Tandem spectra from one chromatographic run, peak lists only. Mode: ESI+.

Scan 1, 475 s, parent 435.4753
# Peak m/z | RA
373.195 | 2.8
375.234 | 11.6
389.195 | 6.1
391.182 | 100.0
392.201 | 23.7
393.119 | 2.2
407.180 | 2.0
417.136 | 14.7
418.172 | 6.4
419.202 | 10.3

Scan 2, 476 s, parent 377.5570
# Peak m/z | RA
275.087 | 20.7
303.102 | 18.7
317.186 | 29.2
331.176 | 59.8
333.128 | 19.9
335.141 | 23.8
341.118 | 21.4
349.206 | 22.0
359.141 | 100.0
360.128 | 29.0

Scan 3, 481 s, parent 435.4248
# Peak m/z | RA
375.181 | 27.1
376.190 | 8.1
389.196 | 17.9
391.184 | 100.0
392.186 | 28.7
393.202 | 10.7
416.210 | 12.7
417.173 | 76.2
418.209 | 28.1
419.149 | 15.0

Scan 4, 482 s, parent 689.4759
# Peak m/z | RA
369.123 | 52.9
411.128 | 38.7
423.178 | 18.6
654.344 | 26.9
655.376 | 22.9
669.338 | 51.2
670.245 | 77.3
671.212 | 30.5
672.190 | 76.6
687.304 | 100.0

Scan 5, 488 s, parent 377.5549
# Peak m/z | RA
299.187 | 9.2
317.163 | 21.6
319.135 | 19.2
331.184 | 77.3
332.177 | 18.1
333.189 | 12.3
341.171 | 22.2
349.208 | 10.0
359.181 | 100.0
360.176 | 23.6

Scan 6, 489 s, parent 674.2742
# Peak m/z | RA
243.076 | 47.8
349.221 | 28.8
375.190 | 24.1
377.153 | 25.6
393.188 | 29.8
413.970 | 18.5
654.259 | 33.6
655.203 | 32.0
656.249 | 100.0
657.256 | 30.5

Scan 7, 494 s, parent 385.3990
# Peak m/z | RA
149.132 | 17.2
201.156 | 21.6
213.102 | 25.7
215.170 | 22.2
231.142 | 23.9
321.205 | 20.7
339.227 | 22.8
349.212 | 51.9
367.233 | 100.0
368.214 | 18.8

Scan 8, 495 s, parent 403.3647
# Peak m/z | RA
189.150 | 4.1
201.177 | 4.2
321.254 | 4.2
337.216 | 5.6
339.208 | 7.4
349.203 | 14.1
367.237 | 62.6
368.211 | 13.7
385.231 | 100.0
386.246 | 15.2

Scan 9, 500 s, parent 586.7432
# Peak m/z | RA
229.106 | 2.7
238.098 | 2.6
294.180 | 3.8
312.148 | 18.2
313.120 | 5.7
330.143 | 78.1
331.144 | 14.3
568.371 | 100.0
569.361 | 35.2
570.401 | 5.9

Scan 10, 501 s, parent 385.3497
# Peak m/z | RA
163.172 | 12.6
199.081 | 11.7
203.205 | 13.3
213.209 | 19.5
217.084 | 12.1
321.203 | 27.6
349.195 | 35.9
366.312 | 29.4
367.217 | 100.0
368.240 | 21.2

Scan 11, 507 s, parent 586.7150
# Peak m/z | RA
294.098 | 5.2
312.152 | 23.8
313.147 | 5.4
330.139 | 92.8
331.161 | 18.0
332.140 | 6.9
524.436 | 3.0
568.376 | 100.0
569.328 | 34.7
570.288 | 6.6

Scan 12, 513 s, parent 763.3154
# Peak m/z | RA
367.152 | 5.5
369.101 | 7.3
393.174 | 100.0
394.111 | 9.9
471.208 | 5.5
725.351 | 6.0
743.324 | 22.5
744.323 | 18.6
745.318 | 20.5
746.323 | 14.6

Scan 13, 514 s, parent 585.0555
# Peak m/z | RA
229.089 | 3.6
294.132 | 7.0
312.156 | 34.2
313.135 | 7.3
330.159 | 100.0
331.156 | 19.2
332.140 | 2.9
522.343 | 8.6
568.360 | 21.3
569.336 | 7.2

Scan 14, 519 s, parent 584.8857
# Peak m/z | RA
294.191 | 10.9
312.121 | 34.6
313.154 | 7.8
330.135 | 100.0
331.133 | 16.9
565.175 | 5.2
566.236 | 6.7
567.330 | 8.1
568.360 | 44.5
569.350 | 6.1

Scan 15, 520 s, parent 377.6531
# Peak m/z | RA
279.143 | 12.9
299.208 | 8.1
317.195 | 15.7
319.148 | 17.2
331.191 | 68.0
332.219 | 16.8
333.195 | 7.6
341.160 | 26.8
359.164 | 100.0
360.157 | 22.7

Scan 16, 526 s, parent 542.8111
# Peak m/z | RA
184.136 | 8.4
196.097 | 6.6
210.143 | 6.5
239.063 | 6.2
254.137 | 41.6
255.149 | 9.6
272.104 | 100.0
273.131 | 21.4
524.360 | 38.4
525.387 | 14.7

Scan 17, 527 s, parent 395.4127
# Peak m/z | RA
199.067 | 6.9
225.105 | 39.6
243.119 | 39.2
317.200 | 9.1
331.178 | 13.5
341.194 | 6.5
359.119 | 24.6
360.172 | 10.0
377.140 | 100.0
378.158 | 22.1

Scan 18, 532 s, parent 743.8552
# Peak m/z | RA
268.158 | 6.0
314.302 | 26.3
332.198 | 18.2
355.110 | 11.2
395.238 | 17.5
423.168 | 100.0
424.227 | 16.5
512.124 | 6.9
675.211 | 28.8
725.189 | 9.2

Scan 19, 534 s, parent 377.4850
# Peak m/z | RA
279.151 | 30.4
299.155 | 10.1
317.149 | 25.3
319.127 | 20.8
331.199 | 91.1
332.205 | 25.0
333.192 | 12.6
341.158 | 25.2
359.178 | 100.0
360.197 | 25.4

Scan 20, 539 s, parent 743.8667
# Peak m/z | RA
314.210 | 13.1
330.281 | 9.9
332.297 | 15.8
355.115 | 14.9
395.191 | 16.5
396.192 | 9.2
423.174 | 100.0
424.171 | 12.6
512.189 | 12.6
675.208 | 21.4

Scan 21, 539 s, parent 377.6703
# Peak m/z | RA
275.108 | 27.9
293.151 | 38.9
305.164 | 14.3
319.213 | 20.1
331.181 | 26.7
333.228 | 37.7
343.150 | 17.5
359.176 | 35.0
360.147 | 9.4
361.171 | 100.0

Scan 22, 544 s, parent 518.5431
# Peak m/z | RA
184.073 | 100.0
185.059 | 3.5
500.286 | 62.4
501.319 | 16.7
502.278 | 3.3

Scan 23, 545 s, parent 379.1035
# Peak m/z | RA
275.098 | 23.3
293.131 | 38.8
319.235 | 12.5
331.162 | 9.4
333.149 | 22.0
337.185 | 8.9
343.152 | 10.3
359.137 | 9.1
361.199 | 100.0
362.231 | 21.7

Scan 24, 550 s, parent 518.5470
# Peak m/z | RA
184.063 | 100.0
184.987 | 2.1
302.981 | 3.3
456.302 | 3.6
458.313 | 3.0
487.292 | 4.7
499.246 | 5.5
500.276 | 71.1
501.310 | 26.4
502.351 | 5.6

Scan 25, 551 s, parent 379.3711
# Peak m/z | RA
247.127 | 10.1
275.085 | 22.6
293.139 | 46.4
319.186 | 16.2
333.210 | 24.2
337.159 | 37.6
338.189 | 12.0
343.161 | 15.2
361.175 | 100.0
362.138 | 38.4

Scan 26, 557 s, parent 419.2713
# Peak m/z | RA
184.092 | 64.8
185.100 | 11.1
197.028 | 15.2
211.067 | 21.7
267.106 | 48.2
268.107 | 93.7
269.097 | 80.5
373.196 | 18.4
375.180 | 100.0
376.179 | 21.1

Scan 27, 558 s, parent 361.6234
# Peak m/z | RA
247.138 | 8.7
275.140 | 100.0
276.087 | 15.4
287.102 | 4.8
299.141 | 7.6
315.190 | 11.6
319.146 | 6.4
333.196 | 22.2
343.143 | 22.7
344.161 | 5.5

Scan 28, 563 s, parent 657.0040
# Peak m/z | RA
245.083 | 15.4
261.128 | 16.6
275.137 | 24.0
331.156 | 36.1
377.175 | 61.2
379.177 | 43.2
414.114 | 100.0
600.164 | 27.9
638.183 | 16.3
640.253 | 16.6

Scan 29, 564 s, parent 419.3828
# Peak m/z | RA
184.081 | 44.7
197.045 | 20.4
211.063 | 17.4
267.076 | 35.7
268.125 | 58.4
269.098 | 100.0
270.056 | 10.6
374.139 | 7.5
375.190 | 44.2
376.055 | 7.5

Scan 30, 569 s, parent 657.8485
# Peak m/z | RA
201.117 | 27.8
275.080 | 29.2
331.151 | 25.7
359.165 | 28.2
361.148 | 41.2
377.215 | 58.6
379.119 | 51.2
414.135 | 100.0
415.120 | 34.2
622.217 | 31.7

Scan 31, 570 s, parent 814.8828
# Peak m/z | RA
416.225 | 4.9
417.206 | 36.7
418.207 | 7.9
419.219 | 100.0
776.395 | 5.0
794.349 | 10.6
795.262 | 5.1
796.340 | 14.7
797.239 | 5.3
797.501 | 7.3

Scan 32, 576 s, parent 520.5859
# Peak m/z | RA
184.061 | 100.0
185.030 | 4.4
502.298 | 80.1
503.295 | 20.8
504.258 | 3.0

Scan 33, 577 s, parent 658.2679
# Peak m/z | RA
319.150 | 22.5
331.195 | 66.7
359.179 | 32.0
377.189 | 100.0
378.176 | 22.3
379.149 | 54.4
414.089 | 44.7
638.220 | 42.9
639.241 | 23.9
640.309 | 25.2

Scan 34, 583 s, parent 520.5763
# Peak m/z | RA
184.022 | 100.0
185.039 | 7.4
356.287 | 2.1
502.292 | 88.6
503.262 | 22.2
504.458 | 2.4

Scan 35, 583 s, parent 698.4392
# Peak m/z | RA
269.151 | 23.7
302.044 | 13.4
400.181 | 18.3
419.195 | 39.0
452.154 | 100.0
453.142 | 22.9
454.160 | 25.5
584.371 | 12.8
586.345 | 17.0
640.204 | 13.3

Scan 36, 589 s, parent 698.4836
# Peak m/z | RA
402.194 | 62.5
419.200 | 42.9
528.391 | 35.7
584.395 | 64.7
585.373 | 31.6
606.208 | 29.8
648.237 | 39.8
650.226 | 100.0
651.234 | 32.3
680.235 | 40.4

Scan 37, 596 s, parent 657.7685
# Peak m/z | RA
245.138 | 20.5
331.145 | 51.4
341.176 | 19.4
359.182 | 32.0
377.196 | 100.0
378.138 | 25.6
379.122 | 35.0
414.130 | 68.2
600.168 | 24.9
638.238 | 31.1

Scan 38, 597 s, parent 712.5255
# Peak m/z | RA
394.214 | 5.0
438.205 | 13.6
456.202 | 12.8
600.392 | 4.7
674.369 | 5.4
692.418 | 100.0
693.407 | 59.3
694.416 | 34.6
695.397 | 13.5
710.414 | 30.6

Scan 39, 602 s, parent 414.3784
# Peak m/z | RA
135.104 | 100.0
177.999 | 15.3
262.087 | 21.1
264.045 | 13.6
280.099 | 15.9
337.099 | 13.2
351.097 | 16.8
394.199 | 13.5
395.221 | 95.8
396.206 | 64.4

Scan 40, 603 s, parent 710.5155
# Peak m/z | RA
315.133 | 23.9
413.172 | 5.6
438.195 | 7.8
674.384 | 7.3
675.407 | 8.5
690.392 | 13.1
691.440 | 21.3
692.416 | 100.0
693.400 | 41.4
694.400 | 20.6

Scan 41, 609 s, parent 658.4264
# Peak m/z | RA
245.139 | 25.4
333.195 | 30.8
351.204 | 25.5
361.158 | 20.0
379.194 | 100.0
380.151 | 27.6
414.101 | 84.6
415.230 | 23.1
638.374 | 23.9
640.355 | 32.2

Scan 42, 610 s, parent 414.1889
# Peak m/z | RA
135.055 | 11.6
296.314 | 7.1
299.077 | 6.6
349.157 | 6.6
355.144 | 13.4
378.257 | 9.0
394.259 | 100.0
395.244 | 77.2
396.214 | 22.2
397.256 | 16.0

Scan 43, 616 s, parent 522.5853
# Peak m/z | RA
184.059 | 100.0
185.000 | 6.6
504.310 | 87.6
505.340 | 24.4
506.307 | 3.8

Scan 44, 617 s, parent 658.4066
# Peak m/z | RA
315.193 | 48.2
351.235 | 26.6
377.195 | 25.7
379.190 | 94.3
414.101 | 100.0
415.050 | 29.9
600.214 | 25.1
638.311 | 45.7
640.431 | 72.0
641.369 | 32.0

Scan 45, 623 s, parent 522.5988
# Peak m/z | RA
184.017 | 80.7
185.040 | 6.1
439.229 | 8.0
441.027 | 4.2
451.071 | 4.7
480.048 | 4.4
497.710 | 3.6
504.324 | 100.0
505.301 | 28.1
506.354 | 10.7

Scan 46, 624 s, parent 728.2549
# Peak m/z | RA
310.330 | 15.4
339.147 | 83.5
354.271 | 56.7
355.190 | 13.6
370.286 | 39.3
372.285 | 100.0
373.313 | 11.7
708.394 | 41.0
709.436 | 17.1
710.323 | 54.3

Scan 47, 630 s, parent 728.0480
# Peak m/z | RA
339.119 | 54.9
354.263 | 29.4
370.277 | 100.0
371.240 | 19.6
372.291 | 55.9
708.376 | 71.6
709.178 | 14.9
709.417 | 17.0
710.417 | 97.9
711.434 | 22.4

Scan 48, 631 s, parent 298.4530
# Peak m/z | RA
171.010 | 22.3
185.134 | 22.2
209.115 | 23.1
227.224 | 24.4
241.108 | 43.3
243.224 | 44.1
251.253 | 93.9
261.122 | 27.6
278.277 | 21.7
279.127 | 100.0

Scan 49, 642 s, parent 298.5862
# Peak m/z | RA
177.123 | 9.5
181.116 | 9.8
183.084 | 8.1
197.084 | 28.1
208.991 | 14.8
240.959 | 33.0
262.162 | 7.3
279.177 | 100.0
280.142 | 20.5
281.302 | 11.8

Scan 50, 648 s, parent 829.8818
# Peak m/z | RA
373.148 | 8.9
417.147 | 100.0
418.182 | 19.4
435.150 | 20.4
531.216 | 6.9
809.444 | 8.2
810.288 | 4.6
810.522 | 4.0
811.485 | 7.3
812.484 | 7.7

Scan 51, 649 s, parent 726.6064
# Peak m/z | RA
337.191 | 8.5
339.143 | 10.0
355.112 | 4.8
370.294 | 44.5
371.228 | 10.2
464.304 | 6.5
706.504 | 15.7
707.369 | 9.6
708.415 | 100.0
709.415 | 47.8

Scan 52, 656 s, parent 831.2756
# Peak m/z | RA
375.188 | 6.8
417.219 | 27.4
419.194 | 100.0
420.181 | 21.9
435.149 | 39.0
436.206 | 11.5
637.233 | 15.1
638.325 | 6.9
810.406 | 7.5
812.462 | 7.3

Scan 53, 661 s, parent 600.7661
# Peak m/z | RA
536.558 | 3.5
546.494 | 100.0
547.490 | 44.5
548.470 | 8.5
564.513 | 86.5
565.475 | 37.1
566.492 | 6.8
582.437 | 60.6
583.433 | 21.5
584.372 | 3.6

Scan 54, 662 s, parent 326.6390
# Peak m/z | RA
183.029 | 2.5
184.124 | 2.7
185.161 | 4.1
186.201 | 100.0
187.176 | 19.8
225.203 | 2.5
269.073 | 3.5
307.206 | 27.1
308.176 | 6.9
309.087 | 2.5

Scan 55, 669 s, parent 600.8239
# Peak m/z | RA
546.479 | 100.0
547.463 | 47.3
564.488 | 83.0
565.463 | 40.3
566.477 | 10.9
581.446 | 17.8
582.460 | 94.7
583.388 | 29.7
584.350 | 9.0
599.202 | 10.2

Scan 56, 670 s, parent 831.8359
# Peak m/z | RA
417.199 | 50.9
419.237 | 93.4
420.238 | 17.8
435.181 | 100.0
637.241 | 57.9
638.240 | 18.4
810.434 | 15.8
811.443 | 31.8
812.430 | 34.3
813.374 | 20.9

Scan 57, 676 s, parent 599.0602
# Peak m/z | RA
534.550 | 18.6
535.548 | 8.4
546.514 | 25.0
552.505 | 7.5
562.489 | 86.1
563.468 | 39.1
564.508 | 27.5
580.468 | 100.0
581.447 | 41.6
582.422 | 20.3

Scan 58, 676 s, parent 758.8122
# Peak m/z | RA
404.363 | 15.9
422.353 | 85.9
423.331 | 23.5
480.360 | 10.5
696.453 | 7.2
738.433 | 10.5
739.413 | 5.4
740.424 | 100.0
741.433 | 49.9
742.391 | 17.3

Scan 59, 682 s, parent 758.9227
# Peak m/z | RA
324.254 | 3.0
354.293 | 2.3
422.348 | 2.9
502.251 | 5.7
696.460 | 3.1
714.473 | 2.1
722.361 | 2.7
740.458 | 100.0
741.393 | 51.0
742.397 | 13.5

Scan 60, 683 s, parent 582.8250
# Peak m/z | RA
546.507 | 100.0
547.471 | 39.7
548.474 | 7.8
563.431 | 7.0
563.583 | 2.0
564.447 | 37.1
564.962 | 2.1
565.407 | 12.1

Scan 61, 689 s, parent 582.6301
# Peak m/z | RA
535.547 | 9.7
536.501 | 2.3
546.502 | 38.0
547.489 | 17.6
548.517 | 5.6
553.439 | 2.4
562.515 | 4.5
563.469 | 100.0
564.450 | 34.8
565.449 | 9.9

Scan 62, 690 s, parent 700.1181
# Peak m/z | RA
227.097 | 7.6
245.090 | 6.6
279.098 | 6.8
297.134 | 7.1
321.165 | 6.5
339.138 | 60.8
340.159 | 4.9
344.310 | 25.7
682.421 | 100.0
683.380 | 42.1

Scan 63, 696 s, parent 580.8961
# Peak m/z | RA
534.477 | 10.2
535.518 | 4.7
546.559 | 8.6
552.497 | 2.9
562.474 | 100.0
563.464 | 41.8
564.476 | 7.2

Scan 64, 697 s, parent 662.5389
# Peak m/z | RA
218.086 | 19.4
336.147 | 100.0
337.075 | 17.5
354.122 | 12.1
449.220 | 32.2
450.300 | 6.7
549.259 | 91.5
550.247 | 23.2
569.301 | 6.1
644.335 | 5.3

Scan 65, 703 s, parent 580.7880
# Peak m/z | RA
533.388 | 8.3
534.481 | 16.4
535.417 | 5.0
546.483 | 49.6
551.504 | 6.3
552.368 | 5.2
561.335 | 10.2
562.461 | 100.0
563.490 | 42.4
564.451 | 12.3

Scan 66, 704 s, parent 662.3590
# Peak m/z | RA
277.183 | 30.0
293.191 | 15.7
336.128 | 22.4
349.224 | 18.3
367.220 | 100.0
385.227 | 34.8
549.255 | 22.3
642.370 | 30.0
643.388 | 82.9
644.392 | 30.3

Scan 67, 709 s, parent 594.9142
# Peak m/z | RA
548.533 | 31.0
549.526 | 14.5
550.507 | 7.0
560.492 | 2.8
566.542 | 11.5
567.477 | 4.0
576.459 | 100.0
577.460 | 38.4
578.057 | 2.5
578.445 | 11.1

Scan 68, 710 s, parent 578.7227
# Peak m/z | RA
468.243 | 10.7
532.465 | 65.4
533.434 | 40.8
534.442 | 26.0
542.400 | 11.6
549.449 | 21.3
550.446 | 100.0
551.396 | 27.5
560.362 | 28.7
562.459 | 73.9

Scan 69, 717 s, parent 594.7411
# Peak m/z | RA
548.492 | 26.7
549.505 | 14.1
550.501 | 4.9
560.489 | 40.9
566.432 | 8.6
574.564 | 6.7
575.523 | 55.6
576.490 | 100.0
577.429 | 42.8
578.458 | 15.0

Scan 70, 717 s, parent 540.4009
# Peak m/z | RA
161.062 | 25.2
179.030 | 21.2
243.181 | 25.9
246.042 | 23.6
248.083 | 22.6
261.201 | 100.0
262.219 | 17.0
264.044 | 17.9
282.067 | 13.7
522.312 | 19.9

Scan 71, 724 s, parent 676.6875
# Peak m/z | RA
336.140 | 95.8
337.170 | 13.8
350.168 | 56.2
351.182 | 10.6
449.235 | 15.4
463.236 | 25.7
549.270 | 49.0
550.294 | 15.1
563.257 | 100.0
564.253 | 26.5

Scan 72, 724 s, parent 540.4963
# Peak m/z | RA
245.994 | 24.8
261.183 | 100.0
264.126 | 19.4
325.238 | 95.7
435.305 | 19.7
437.338 | 19.4
479.276 | 47.9
522.285 | 47.5
523.248 | 22.2
524.323 | 23.2

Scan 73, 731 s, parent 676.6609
# Peak m/z | RA
336.134 | 81.3
350.149 | 58.1
463.234 | 31.4
549.249 | 39.5
563.279 | 100.0
564.238 | 34.8
657.379 | 32.3
658.412 | 52.5
659.406 | 31.5
660.412 | 21.6

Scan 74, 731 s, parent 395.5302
# Peak m/z | RA
251.128 | 24.6
253.194 | 11.3
269.180 | 35.2
293.190 | 40.4
307.153 | 13.5
311.200 | 100.0
312.220 | 16.9
325.227 | 19.0
377.301 | 94.4
378.296 | 25.0

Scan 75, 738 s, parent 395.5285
# Peak m/z | RA
251.122 | 19.3
269.150 | 25.5
293.206 | 31.1
307.184 | 25.5
311.167 | 48.4
325.227 | 15.1
335.217 | 14.6
337.211 | 14.4
376.242 | 18.6
377.258 | 100.0

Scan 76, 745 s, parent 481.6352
# Peak m/z | RA
355.200 | 100.0
356.160 | 19.2
453.322 | 11.7

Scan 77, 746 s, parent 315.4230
# Peak m/z | RA
123.108 | 36.8
145.077 | 59.2
147.092 | 42.7
157.042 | 41.9
173.062 | 45.0
185.102 | 86.7
191.060 | 100.0
199.101 | 57.6
203.092 | 39.9
227.069 | 45.1

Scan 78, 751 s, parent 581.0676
# Peak m/z | RA
228.050 | 13.2
302.131 | 11.3
488.243 | 63.9
489.262 | 29.7
531.221 | 26.0
532.254 | 100.0
533.223 | 32.7
562.219 | 26.4
562.539 | 12.6
564.507 | 22.4

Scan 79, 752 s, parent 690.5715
# Peak m/z | RA
232.088 | 17.4
336.131 | 41.5
337.189 | 11.6
350.174 | 98.0
351.193 | 21.0
463.302 | 27.2
477.268 | 15.1
563.268 | 100.0
564.257 | 18.7
577.238 | 44.8

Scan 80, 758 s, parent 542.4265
# Peak m/z | RA
161.049 | 59.6
163.134 | 15.5
178.070 | 36.5
208.086 | 17.4
245.168 | 35.4
248.006 | 66.8
249.045 | 15.5
263.190 | 100.0
510.242 | 15.5
524.313 | 19.6

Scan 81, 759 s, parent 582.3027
# Peak m/z | RA
214.027 | 37.7
227.954 | 23.4
270.987 | 27.6
302.044 | 100.0
303.109 | 18.9
488.243 | 17.9
548.438 | 22.4
562.244 | 25.2
564.598 | 17.7
566.597 | 26.6

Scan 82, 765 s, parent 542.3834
# Peak m/z | RA
161.079 | 100.0
178.022 | 57.8
179.040 | 32.5
208.093 | 23.1
245.161 | 35.3
248.035 | 86.8
261.170 | 53.2
262.169 | 38.0
263.218 | 97.6
451.290 | 18.6

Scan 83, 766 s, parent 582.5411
# Peak m/z | RA
271.127 | 34.7
302.005 | 60.4
310.285 | 43.6
326.237 | 36.7
489.227 | 45.5
546.496 | 39.3
548.493 | 42.4
563.254 | 62.2
564.460 | 100.0
566.363 | 99.5

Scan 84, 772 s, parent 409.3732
# Peak m/z | RA
223.131 | 24.7
249.141 | 23.4
265.135 | 22.9
267.158 | 55.3
283.173 | 31.0
284.151 | 99.4
285.154 | 80.9
365.277 | 34.8
391.263 | 100.0
392.264 | 21.1

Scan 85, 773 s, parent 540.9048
# Peak m/z | RA
161.043 | 35.3
179.137 | 36.3
248.093 | 51.5
261.237 | 100.0
263.163 | 59.0
280.052 | 37.8
521.326 | 49.4
522.182 | 49.6
522.504 | 56.2
524.308 | 37.6

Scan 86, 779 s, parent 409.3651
# Peak m/z | RA
223.073 | 21.2
249.158 | 12.0
267.126 | 25.9
284.137 | 34.9
285.144 | 25.0
307.140 | 21.7
321.202 | 15.9
365.222 | 33.7
391.270 | 100.0
392.273 | 31.1

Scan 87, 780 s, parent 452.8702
# Peak m/z | RA
295.107 | 12.5
309.178 | 48.3
312.369 | 100.0
313.326 | 16.1
325.141 | 24.4
341.175 | 11.7
411.220 | 36.6
413.234 | 19.3
433.344 | 15.8
436.297 | 12.0

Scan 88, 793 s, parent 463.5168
# Peak m/z | RA
355.216 | 100.0
356.232 | 17.6
357.200 | 10.4
417.308 | 4.4
418.184 | 2.7
421.275 | 3.1
444.258 | 3.6
445.225 | 8.4
446.214 | 4.1
447.373 | 2.7

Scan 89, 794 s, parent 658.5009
# Peak m/z | RA
375.186 | 100.0
380.300 | 17.5
384.273 | 92.5
385.215 | 27.6
622.495 | 31.9
624.424 | 28.7
638.459 | 62.0
639.429 | 38.4
640.463 | 61.7
641.436 | 31.1

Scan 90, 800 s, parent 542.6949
# Peak m/z | RA
161.070 | 65.5
178.045 | 35.5
208.084 | 18.6
220.072 | 15.0
245.161 | 38.1
248.021 | 100.0
249.022 | 22.7
263.178 | 65.8
264.195 | 15.5
482.311 | 13.9

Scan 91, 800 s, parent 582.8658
# Peak m/z | RA
228.023 | 8.7
270.014 | 8.9
461.263 | 8.8
490.303 | 100.0
491.265 | 49.6
533.233 | 46.9
534.250 | 48.4
535.224 | 22.9
564.262 | 74.3
565.345 | 17.5

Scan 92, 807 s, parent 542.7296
# Peak m/z | RA
161.032 | 72.5
178.108 | 33.9
202.087 | 11.2
205.055 | 13.2
245.150 | 19.8
248.027 | 100.0
249.067 | 18.6
263.195 | 71.0
264.171 | 14.7
265.266 | 14.9

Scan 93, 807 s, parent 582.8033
# Peak m/z | RA
285.206 | 5.6
490.225 | 13.4
491.255 | 6.2
520.545 | 7.1
534.179 | 8.1
548.488 | 44.0
563.533 | 100.0
564.510 | 44.7
565.303 | 12.1
566.482 | 89.9

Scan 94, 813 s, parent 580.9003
# Peak m/z | RA
284.254 | 7.4
532.530 | 2.5
544.436 | 2.5
562.513 | 100.0
563.515 | 40.6
564.504 | 12.9

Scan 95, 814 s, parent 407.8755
# Peak m/z | RA
199.082 | 26.8
225.053 | 34.7
239.066 | 25.8
247.146 | 15.0
281.105 | 19.5
305.140 | 18.8
319.133 | 23.0
371.242 | 29.4
389.252 | 100.0
390.280 | 28.3

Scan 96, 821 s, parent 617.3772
# Peak m/z | RA
215.191 | 34.3
241.174 | 33.6
248.016 | 72.0
309.332 | 38.6
319.204 | 35.7
337.263 | 60.7
560.276 | 36.7
571.297 | 36.4
598.410 | 100.0
599.413 | 80.0

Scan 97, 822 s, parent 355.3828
# Peak m/z | RA
185.088 | 25.9
213.122 | 27.1
215.088 | 24.0
231.127 | 44.3
255.172 | 65.8
256.196 | 44.8
269.173 | 30.7
295.161 | 31.0
309.230 | 100.0
337.210 | 69.9

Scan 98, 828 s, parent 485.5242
# Peak m/z | RA
212.969 | 67.0
231.128 | 58.9
255.159 | 61.1
256.178 | 62.3
260.991 | 60.3
415.128 | 43.8
450.236 | 48.5
466.331 | 57.3
467.286 | 100.0
468.234 | 49.7

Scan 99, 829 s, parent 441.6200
# Peak m/z | RA
173.138 | 52.1
191.108 | 61.0
215.210 | 42.8
233.104 | 87.5
243.209 | 55.6
346.238 | 55.3
405.245 | 80.6
408.277 | 58.9
421.388 | 45.9
423.307 | 100.0

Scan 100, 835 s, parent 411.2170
# Peak m/z | RA
231.137 | 19.1
267.108 | 32.4
269.156 | 30.9
284.186 | 22.2
285.137 | 100.0
287.141 | 78.4
323.182 | 27.5
341.258 | 30.4
353.279 | 28.9
393.258 | 32.8

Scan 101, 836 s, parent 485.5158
# Peak m/z | RA
305.143 | 15.4
315.146 | 22.9
338.270 | 18.4
442.336 | 100.0
454.211 | 16.9
459.277 | 24.0
466.331 | 52.3
467.279 | 39.2
468.292 | 31.6
469.356 | 21.4

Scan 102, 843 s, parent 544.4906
# Peak m/z | RA
161.044 | 40.6
178.057 | 22.0
202.122 | 9.8
208.109 | 7.7
230.002 | 10.2
247.226 | 18.8
248.017 | 100.0
249.046 | 14.9
265.201 | 26.3
280.111 | 8.0

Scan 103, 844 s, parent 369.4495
# Peak m/z | RA
217.177 | 33.6
227.134 | 52.5
229.160 | 38.6
245.129 | 33.6
255.204 | 35.7
269.238 | 63.6
270.145 | 58.0
271.194 | 40.6
323.218 | 88.9
351.254 | 100.0

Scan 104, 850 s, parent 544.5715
# Peak m/z | RA
161.046 | 47.7
178.055 | 19.6
208.080 | 13.6
230.046 | 8.4
248.012 | 100.0
249.058 | 11.9
265.282 | 19.8
525.335 | 14.2
526.328 | 9.8
527.327 | 17.0

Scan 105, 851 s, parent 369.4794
# Peak m/z | RA
199.098 | 30.1
227.175 | 45.0
229.164 | 42.5
245.171 | 35.2
269.180 | 52.5
270.224 | 54.2
309.228 | 36.7
323.240 | 100.0
324.257 | 26.9
351.198 | 65.7

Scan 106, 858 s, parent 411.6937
# Peak m/z | RA
173.071 | 4.1
267.158 | 8.3
268.164 | 13.0
269.176 | 13.9
287.131 | 3.8
309.195 | 4.9
335.264 | 8.4
375.252 | 3.8
393.290 | 100.0
394.291 | 29.4

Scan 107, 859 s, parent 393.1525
# Peak m/z | RA
149.006 | 9.3
249.166 | 6.9
253.147 | 5.3
265.172 | 6.1
267.170 | 18.0
268.161 | 100.0
269.152 | 28.2
309.184 | 5.5
335.260 | 7.7
373.258 | 7.6

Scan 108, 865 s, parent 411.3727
# Peak m/z | RA
259.148 | 6.1
267.106 | 8.8
268.208 | 9.3
269.145 | 17.7
285.127 | 9.0
309.244 | 6.9
335.223 | 7.0
392.304 | 7.1
393.274 | 100.0
394.305 | 28.5

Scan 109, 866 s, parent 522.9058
# Peak m/z | RA
270.319 | 54.9
298.333 | 100.0
299.310 | 8.8
419.328 | 5.5
464.193 | 5.0
500.992 | 5.7
503.253 | 5.8
504.331 | 10.0
505.362 | 7.8
506.668 | 5.7

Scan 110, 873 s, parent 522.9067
# Peak m/z | RA
270.320 | 69.1
297.138 | 44.6
298.342 | 100.0
299.361 | 23.0
360.335 | 23.4
439.167 | 25.7
464.298 | 27.7
465.354 | 80.3
504.316 | 16.4
505.407 | 18.4

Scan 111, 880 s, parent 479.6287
# Peak m/z | RA
197.079 | 100.0
198.064 | 14.3
280.292 | 8.5
355.187 | 9.7
365.341 | 7.5
390.429 | 8.1
460.359 | 14.1
461.283 | 41.4
462.305 | 10.7
463.153 | 7.6

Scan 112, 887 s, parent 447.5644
# Peak m/z | RA
151.043 | 4.1
177.008 | 4.6
195.085 | 13.4
402.725 | 4.0
402.981 | 6.0
403.333 | 25.3
415.206 | 7.2
429.279 | 100.0
430.311 | 37.5
431.202 | 5.8

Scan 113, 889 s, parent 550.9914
# Peak m/z | RA
298.312 | 75.2
299.302 | 15.3
491.303 | 5.6
505.314 | 9.6
506.206 | 6.0
514.441 | 6.7
531.426 | 5.9
533.181 | 9.8
534.318 | 9.0
535.373 | 100.0

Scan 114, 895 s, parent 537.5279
# Peak m/z | RA
197.064 | 16.4
213.066 | 8.7
255.116 | 100.0
256.083 | 11.1
491.309 | 3.7
502.508 | 15.5
503.540 | 5.8
518.462 | 27.6
519.513 | 7.0
520.486 | 22.9

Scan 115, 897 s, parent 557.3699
# Peak m/z | RA
298.300 | 4.9
299.375 | 6.7
371.174 | 5.6
499.312 | 3.9
521.387 | 11.4
537.449 | 16.6
538.331 | 8.5
539.258 | 5.9
540.383 | 7.8
555.206 | 100.0

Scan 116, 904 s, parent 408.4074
# Peak m/z | RA
226.146 | 31.0
240.155 | 18.8
268.160 | 28.1
350.273 | 100.0
351.282 | 29.3
364.289 | 33.2
366.309 | 95.0
367.300 | 30.2
380.262 | 35.0
390.274 | 31.1

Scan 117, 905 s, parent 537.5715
# Peak m/z | RA
197.025 | 6.7
213.038 | 7.3
255.134 | 100.0
256.113 | 11.5
284.214 | 8.0
401.293 | 6.8
518.121 | 6.1
518.464 | 45.0
519.526 | 34.4
520.478 | 18.5

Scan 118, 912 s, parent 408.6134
# Peak m/z | RA
226.135 | 27.4
240.136 | 24.8
268.154 | 26.6
350.282 | 100.0
351.214 | 25.3
364.280 | 30.4
366.306 | 95.8
367.315 | 31.0
380.310 | 36.9
390.303 | 28.0

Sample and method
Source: Fungi
Instrument: amaZon X
Preparation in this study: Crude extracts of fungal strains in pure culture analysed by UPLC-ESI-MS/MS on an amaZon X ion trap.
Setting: root endosphere isolate
Material: crude extract of pure fungal culture
Method: UPLC-ESI-MS/MS, amaZon X
Dataset: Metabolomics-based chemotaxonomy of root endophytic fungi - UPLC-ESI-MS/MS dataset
